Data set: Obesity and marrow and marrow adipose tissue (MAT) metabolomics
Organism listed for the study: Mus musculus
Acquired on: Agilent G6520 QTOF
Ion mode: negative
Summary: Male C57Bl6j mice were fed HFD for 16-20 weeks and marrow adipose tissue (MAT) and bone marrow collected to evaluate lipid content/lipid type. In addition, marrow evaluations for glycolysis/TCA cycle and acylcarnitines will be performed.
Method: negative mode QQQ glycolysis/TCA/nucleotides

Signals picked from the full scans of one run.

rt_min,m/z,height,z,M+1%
23.89,291.083,2.3e3,-,-
23.89,412.825,1.4e3,1,37
23.89,643.931,1.3e3,-,-
23.90,587.938,1.2e3,-,-
24.08,283.265,1.8e3,-,-
24.10,191.020,1.2e3,-,-
24.12,234.923,3.1e3,1,15
24.13,638.032,1.2e3,-,-
24.30,337.898,1.3e3,-,-
24.32,198.954,1.4e3,-,-
24.33,311.904,1.5e3,-,-
24.35,233.925,3.6e3,-,-
24.40,174.957,1.4e3,-,-
24.40,365.888,1.2e3,-,-
24.43,310.902,4.0e3,-,-
24.45,294.891,1.2e3,-,-
24.50,505.989,6.1e3,1,14
24.60,247.041,1.5e3,-,-
24.63,505.989,5.0e3,-,-
24.68,534.810,2.3e3,1,44
24.68,291.086,1.2e3,-,-
24.70,521.984,9.2e4,1,13
24.70,543.966,9.4e3,1,14
24.70,442.018,3.7e3,1,17
24.70,563.939,2.8e3,1,25
24.70,558.065,2.2e3,-,-
24.70,659.929,1.4e3,-,-
24.71,581.951,2.9e3,1,21
24.80,291.084,1.3e3,-,-
24.86,505.989,3.8e3,-,-
24.93,396.866,3.5e3,-,-
25.08,505.990,2.4e3,-,-
25.13,174.956,1.4e3,-,-
25.15,294.891,1.3e3,-,-
25.18,312.906,2.8e3,-,-
25.20,292.892,6.0e3,1,25
25.20,287.911,1.7e3,-,-
25.23,255.234,1.8e3,-,-
25.26,505.988,1.7e3,-,-
25.29,335.902,1.2e3,-,-
25.33,232.925,2.0e4,-,-
25.36,293.892,1.1e3,-,-
25.38,352.859,1.6e3,-,-
25.38,442.868,1.2e3,-,-
25.39,456.833,1.1e3,-,-
25.56,172.958,1.2e4,-,-
25.56,154.947,4.9e3,-,-
25.58,337.899,1.3e3,-,-
25.59,765.103,1.3e3,2,48
25.66,337.900,1.3e3,-,-
25.69,335.902,1.3e3,-,-
25.84,258.921,3.2e3,-,-
25.86,336.899,4.6e3,-,-
25.88,366.888,2.3e3,-,-
25.89,207.070,1.4e3,-,-
25.91,370.869,2.9e3,-,-
25.99,521.985,1.6e3,-,-
26.11,338.896,1.2e3,-,-
26.29,397.866,1.2e3,-,-
26.34,173.957,1.7e3,-,-
26.39,311.904,1.3e3,-,-
26.41,330.920,1.2e3,-,-
26.87,601.950,2.2e3,-,-
26.87,503.277,1.8e3,-,-
27.00,489.278,2.6e3,-,-
27.00,59.013,1.6e3,-,-
27.09,487.283,5.1e3,1,33
27.09,380.976,1.7e3,-,-
27.09,501.270,1.2e3,-,-
27.10,248.973,3.3e4,-,-
27.10,444.241,1.2e3,-,-
27.12,407.280,1.5e3,-,-
27.15,249.977,1.3e3,-,-
27.18,461.269,4.7e3,1,26
27.18,433.296,2.0e3,-,-
27.20,421.227,2.0e3,-,-
27.20,160.842,1.8e3,-,-
27.28,265.148,1.4e3,-,-
27.30,173.958,1.4e3,-,-
27.33,256.237,1.9e3,-,-
27.33,241.216,1.2e3,-,-
27.35,311.168,3.8e3,-,-
27.35,297.154,1.2e3,-,-
27.38,281.248,1.7e3,-,-
27.40,325.184,2.4e3,1,28
27.40,293.179,1.2e3,-,-
27.45,59.014,2.0e3,-,-
27.47,284.268,1.2e3,-,-
28.08,287.912,1.9e3,-,-
28.35,59.014,3.3e3,-,-
28.91,325.019,1.9e3,-,-
29.03,503.277,1.1e3,-,-
29.29,370.869,1.6e3,-,-
29.34,311.169,1.6e3,-,-
29.41,284.269,1.2e3,-,-
29.56,268.901,1.2e3,-,-
30.09,199.804,1.2e3,-,-
30.19,284.267,1.3e3,-,-
30.22,160.842,3.6e3,-,-
30.22,195.811,1.4e3,-,-
30.24,162.838,3.3e3,-,-
30.24,197.808,2.0e3,-,-
30.24,172.832,1.3e3,-,-
31.01,366.884,1.2e3,-,-
31.03,256.238,1.2e3,-,-
31.30,234.921,1.5e3,-,-
31.38,258.921,1.4e3,-,-
31.46,366.888,1.2e3,-,-
31.64,325.019,1.1e3,-,-
31.74,234.923,1.5e3,-,-
31.86,312.906,1.2e3,-,-
31.91,281.248,1.3e3,-,-
32.18,249.975,1.2e3,-,-
32.24,258.921,1.5e3,-,-
32.46,312.907,1.3e3,-,-
32.54,461.269,1.2e3,-,-
32.71,247.043,2.1e3,-,-
32.84,366.887,1.2e3,-,-
32.99,249.975,1.6e3,-,-
33.05,284.268,1.1e3,-,-
